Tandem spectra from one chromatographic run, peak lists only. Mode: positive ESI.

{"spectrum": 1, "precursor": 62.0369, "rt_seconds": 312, "m_z": [62.0433, 62.0369, 62.0322], "intensity": [100, 60, 16]}

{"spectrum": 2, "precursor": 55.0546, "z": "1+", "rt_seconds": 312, "m_z": [55.0546, 53.0390, 53.0025, 51.0233, 50.9073], "intensity": [100, 35, 15, 2, 1]}

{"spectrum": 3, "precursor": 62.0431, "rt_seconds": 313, "m_z": [62.0433, 57.6747], "intensity": [100, 2]}

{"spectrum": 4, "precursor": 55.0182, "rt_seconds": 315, "m_z": [55.0181, 53.0390, 53.0026, 51.0233], "intensity": [15, 100, 44, 5]}

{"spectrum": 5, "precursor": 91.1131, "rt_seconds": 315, "m_z": [91.1133, 81.0002, 79.0209, 77.0057, 75.0263, 73.0468, 72.9371, 65.0388, 62.9899, 62.0075, 61.0107, 55.9972, 55.0546, 53.0637], "intensity": [10, 15, 23, 3, 3, 60, 100, 13, 10, 2, 9, 2, 4, 2]}

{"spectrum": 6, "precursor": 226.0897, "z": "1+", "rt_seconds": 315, "m_z": [226.0898, 201.0413, 184.0248, 158.9940, 141.9779, 139.9824, 118.9621], "intensity": [48, 7, 15, 7, 100, 5, 10]}

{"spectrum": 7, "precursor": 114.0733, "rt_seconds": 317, "m_z": [108.9583, 91.0573, 90.9477, 86.0712, 73.0469, 72.9372, 72.0808, 68.0496], "intensity": [17, 26, 63, 4, 6, 100, 5, 2]}

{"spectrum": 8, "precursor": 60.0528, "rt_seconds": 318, "m_z": [60.0528, 54.0059], "intensity": [100, 1]}

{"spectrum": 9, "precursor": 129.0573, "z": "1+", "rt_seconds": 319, "m_z": [129.0562, 125.9611, 123.9662, 106.9790, 106.0041, 105.9551, 105.9349, 101.0254, 90.9476, 88.9685, 84.0443, 73.9448, 72.9373, 70.9579, 59.9305, 57.0338, 56.9650, 55.9347], "intensity": [11, 2, 2, 5, 3, 2, 3, 3, 3, 20, 3, 2, 3, 7, 3, 2, 2, 100]}

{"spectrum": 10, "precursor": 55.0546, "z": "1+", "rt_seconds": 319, "m_z": [55.0546, 53.0390, 53.0026, 51.0233], "intensity": [100, 40, 15, 2]}

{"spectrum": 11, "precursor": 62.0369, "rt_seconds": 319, "m_z": [62.0369, 59.5215, 58.1088, 53.8881], "intensity": [100, 4, 3, 3]}

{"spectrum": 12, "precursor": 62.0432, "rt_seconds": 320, "m_z": [62.0432, 57.9263, 55.7963], "intensity": [100, 3, 2]}

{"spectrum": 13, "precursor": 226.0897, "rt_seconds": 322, "m_z": [226.0895, 203.0561, 201.0417, 184.0252, 161.0090, 159.9889, 158.9943, 141.9779, 118.9619, 116.9665, 54.8945], "intensity": [36, 8, 10, 9, 6, 9, 14, 100, 9, 8, 4]}

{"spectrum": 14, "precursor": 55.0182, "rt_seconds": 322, "m_z": [55.0181, 53.0389, 53.0026, 51.0233], "intensity": [13, 100, 44, 5]}

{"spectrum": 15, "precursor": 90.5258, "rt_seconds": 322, "m_z": [81.0003, 79.0211, 73.0468, 72.9371, 72.0808, 71.9293, 65.0387, 62.9900, 61.0106, 55.9347], "intensity": [6, 8, 26, 100, 13, 6, 4, 3, 4, 3]}

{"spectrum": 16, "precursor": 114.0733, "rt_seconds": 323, "m_z": [108.9583, 91.0574, 90.9477, 86.0713, 73.0468, 72.9372, 72.0809], "intensity": [18, 26, 66, 4, 6, 100, 5]}

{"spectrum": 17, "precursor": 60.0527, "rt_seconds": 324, "m_z": [60.0811, 60.0528, 60.0447, 59.9305], "intensity": [50, 100, 52, 1]}

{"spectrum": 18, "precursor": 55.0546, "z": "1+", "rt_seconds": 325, "m_z": [55.0546, 53.0390, 53.0025, 51.0233], "intensity": [100, 37, 15, 2]}

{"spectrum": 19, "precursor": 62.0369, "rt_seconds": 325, "m_z": [62.0369, 59.5214], "intensity": [100, 10]}

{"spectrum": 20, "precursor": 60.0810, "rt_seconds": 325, "m_z": [60.0810, 54.0060], "intensity": [100, 2]}

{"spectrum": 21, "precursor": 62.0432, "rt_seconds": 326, "m_z": [62.0433, 52.6894], "intensity": [100, 2]}

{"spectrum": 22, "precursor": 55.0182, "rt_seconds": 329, "m_z": [55.0182, 53.0390, 53.0026, 51.0233], "intensity": [17, 100, 45, 3]}

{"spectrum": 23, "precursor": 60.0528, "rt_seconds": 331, "m_z": [60.0528, 54.0059], "intensity": [100, 1]}

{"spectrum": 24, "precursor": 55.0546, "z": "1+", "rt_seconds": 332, "m_z": [55.0546, 53.0390, 53.0026, 51.0233, 50.0156], "intensity": [100, 37, 17, 1, 1]}

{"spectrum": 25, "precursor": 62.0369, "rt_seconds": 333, "m_z": [62.0369, 53.8758], "intensity": [100, 3]}

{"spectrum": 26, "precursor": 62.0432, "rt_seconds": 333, "m_z": [62.0433, 57.1272], "intensity": [100, 2]}

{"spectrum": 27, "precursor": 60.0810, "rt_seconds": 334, "m_z": [60.0811, 54.0061, 51.0257], "intensity": [100, 2, 1]}

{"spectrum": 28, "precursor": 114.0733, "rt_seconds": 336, "m_z": [108.9584, 91.0574, 90.9477, 86.0713, 78.9998, 77.9920, 75.9949, 73.0468, 72.9372, 72.0808], "intensity": [17, 24, 66, 3, 2, 4, 3, 5, 100, 4]}

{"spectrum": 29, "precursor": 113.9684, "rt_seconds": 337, "m_z": [113.9686, 108.9584, 91.0574, 90.9477, 86.0713, 78.9997, 77.9919, 77.0027, 75.9949, 73.0469, 72.9372, 72.0809], "intensity": [15, 18, 29, 67, 3, 4, 7, 4, 7, 7, 100, 5]}

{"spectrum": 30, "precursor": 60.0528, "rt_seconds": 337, "m_z": [60.0528, 54.0060, 53.9877], "intensity": [100, 1, 1]}

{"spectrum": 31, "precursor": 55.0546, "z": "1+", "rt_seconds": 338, "m_z": [55.0546, 53.0389, 53.0026, 51.0234], "intensity": [100, 35, 17, 2]}

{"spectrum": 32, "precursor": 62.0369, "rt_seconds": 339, "m_z": [62.0369, 53.1253], "intensity": [100, 3]}

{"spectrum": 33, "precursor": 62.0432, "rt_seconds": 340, "m_z": [62.0433, 55.4042, 54.2988], "intensity": [100, 2, 3]}

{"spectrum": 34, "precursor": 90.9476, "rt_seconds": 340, "m_z": [90.9477, 81.0004, 79.0210, 73.0468, 72.9371, 65.0388, 62.9899, 61.0107, 55.9347], "intensity": [62, 5, 7, 26, 100, 5, 4, 5, 3]}

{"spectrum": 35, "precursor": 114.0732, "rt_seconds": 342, "m_z": [108.9583, 91.0573, 90.9477, 86.0713, 78.9997, 77.9919, 77.0026, 75.9949, 73.0468, 72.9372, 72.0808], "intensity": [16, 17, 62, 2, 2, 5, 3, 5, 4, 100, 3]}

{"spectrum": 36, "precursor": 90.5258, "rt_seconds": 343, "m_z": [81.0003, 79.0210, 73.0468, 72.9372, 72.0808, 71.9293, 65.0387, 62.9900, 61.0106, 55.9347], "intensity": [5, 7, 21, 100, 12, 9, 3, 3, 2, 2]}

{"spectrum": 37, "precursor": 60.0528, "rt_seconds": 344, "m_z": [60.0528, 57.0787], "intensity": [100, 1]}

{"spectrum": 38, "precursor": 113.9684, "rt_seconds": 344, "m_z": [113.9694, 108.9583, 91.0573, 90.9477, 86.0713, 77.9920, 75.9949, 73.0469, 72.9372, 72.0808], "intensity": [4, 16, 18, 61, 2, 3, 3, 5, 100, 4]}

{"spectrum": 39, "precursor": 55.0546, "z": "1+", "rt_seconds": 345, "m_z": [55.0546, 53.0389, 53.0026, 51.0232], "intensity": [100, 38, 17, 1]}

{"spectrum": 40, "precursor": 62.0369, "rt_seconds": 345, "m_z": [62.0432, 62.0369, 62.0321], "intensity": [100, 67, 17]}

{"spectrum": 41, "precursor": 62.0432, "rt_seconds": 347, "m_z": [62.0432, 58.6530, 57.4460], "intensity": [100, 3, 2]}

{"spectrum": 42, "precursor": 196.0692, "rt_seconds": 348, "m_z": [196.0693, 192.7908, 150.0641, 124.9976, 120.8843, 120.8413, 107.0576, 55.9348], "intensity": [100, 4, 14, 3, 4, 3, 8, 9]}

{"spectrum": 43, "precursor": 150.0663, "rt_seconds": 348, "m_z": [150.0662, 133.0634, 131.9298, 126.9615, 125.9613, 122.0191, 108.9139, 105.9631, 99.0033, 90.9474, 90.9031, 87.9722, 78.9871, 72.9373, 50.0730], "intensity": [100, 11, 4, 2, 2, 5, 1, 5, 2, 1, 9, 1, 5, 1, 1]}

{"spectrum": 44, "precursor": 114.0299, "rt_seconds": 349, "m_z": [114.0300, 108.9583, 91.0573, 90.9477, 86.0713, 73.0468, 72.9371, 72.0808], "intensity": [10, 17, 19, 64, 3, 5, 100, 4]}

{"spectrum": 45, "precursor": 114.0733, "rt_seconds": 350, "m_z": [108.9583, 91.0574, 90.9477, 86.0712, 73.0469, 72.9372, 72.0809, 68.0496], "intensity": [17, 27, 65, 4, 7, 100, 6, 2]}

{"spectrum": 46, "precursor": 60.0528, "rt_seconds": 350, "m_z": [60.0528, 54.0058], "intensity": [100, 1]}

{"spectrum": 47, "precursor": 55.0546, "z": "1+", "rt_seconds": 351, "m_z": [55.0546, 53.0390, 53.0026, 51.0234], "intensity": [100, 38, 15, 1]}

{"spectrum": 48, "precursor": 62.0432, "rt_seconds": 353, "m_z": [62.0432, 56.4213], "intensity": [100, 2]}

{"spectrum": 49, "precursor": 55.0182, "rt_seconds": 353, "m_z": [55.0182, 53.0390, 53.0138, 53.0026, 51.0233], "intensity": [13, 100, 6, 40, 4]}

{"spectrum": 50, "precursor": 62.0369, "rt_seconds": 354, "m_z": [62.0369, 59.5215], "intensity": [100, 5]}

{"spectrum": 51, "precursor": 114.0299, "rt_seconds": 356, "m_z": [114.0300, 108.9583, 91.0574, 90.9477, 86.0712, 73.0468, 72.9371, 72.0808], "intensity": [14, 17, 24, 67, 3, 6, 100, 5]}

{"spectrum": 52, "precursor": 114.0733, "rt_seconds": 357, "m_z": [108.9583, 91.0573, 90.9477, 86.0712, 73.0468, 72.9372, 72.0808, 68.0496], "intensity": [16, 28, 63, 4, 6, 100, 6, 2]}

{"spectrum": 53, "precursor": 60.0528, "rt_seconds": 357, "m_z": [60.0528, 54.0062], "intensity": [100, 1]}

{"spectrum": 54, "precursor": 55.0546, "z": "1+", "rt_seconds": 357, "m_z": [55.0546, 53.0390, 53.0026], "intensity": [100, 38, 17]}

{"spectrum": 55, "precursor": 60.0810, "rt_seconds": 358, "m_z": [60.0811, 50.0629], "intensity": [100, 1]}

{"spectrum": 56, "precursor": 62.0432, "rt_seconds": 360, "m_z": [62.0432, 62.0369, 62.0321], "intensity": [100, 66, 22]}

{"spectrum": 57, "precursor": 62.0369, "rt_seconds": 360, "m_z": [62.0369, 59.5215], "intensity": [100, 4]}

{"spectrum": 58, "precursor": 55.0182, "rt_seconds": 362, "m_z": [55.0182, 53.0390, 53.0026, 51.0233], "intensity": [17, 100, 45, 4]}

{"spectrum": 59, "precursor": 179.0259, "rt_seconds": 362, "m_z": [179.0271, 161.0601, 150.9801, 132.9690, 132.0813, 130.0645, 116.9751, 107.0855, 105.0701, 84.9642, 80.9218, 59.0496, 57.9452], "intensity": [100, 27, 38, 57, 55, 26, 56, 44, 44, 24, 24, 28, 24]}

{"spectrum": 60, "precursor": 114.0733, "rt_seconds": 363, "m_z": [108.9583, 91.0574, 90.9477, 86.0713, 73.0468, 72.9372, 72.0809], "intensity": [17, 26, 65, 3, 6, 100, 5]}

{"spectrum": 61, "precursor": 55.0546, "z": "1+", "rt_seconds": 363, "m_z": [55.0546, 53.0390, 53.0026], "intensity": [100, 37, 16]}

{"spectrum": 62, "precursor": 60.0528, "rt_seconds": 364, "m_z": [60.0528, 53.0548], "intensity": [100, 1]}

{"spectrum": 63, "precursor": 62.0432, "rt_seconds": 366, "m_z": [62.0432, 59.3901, 58.4684, 54.8972], "intensity": [100, 2, 2, 2]}

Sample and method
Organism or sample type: Homo sapiens
Material: serum (reference material SRM 909c)
Method: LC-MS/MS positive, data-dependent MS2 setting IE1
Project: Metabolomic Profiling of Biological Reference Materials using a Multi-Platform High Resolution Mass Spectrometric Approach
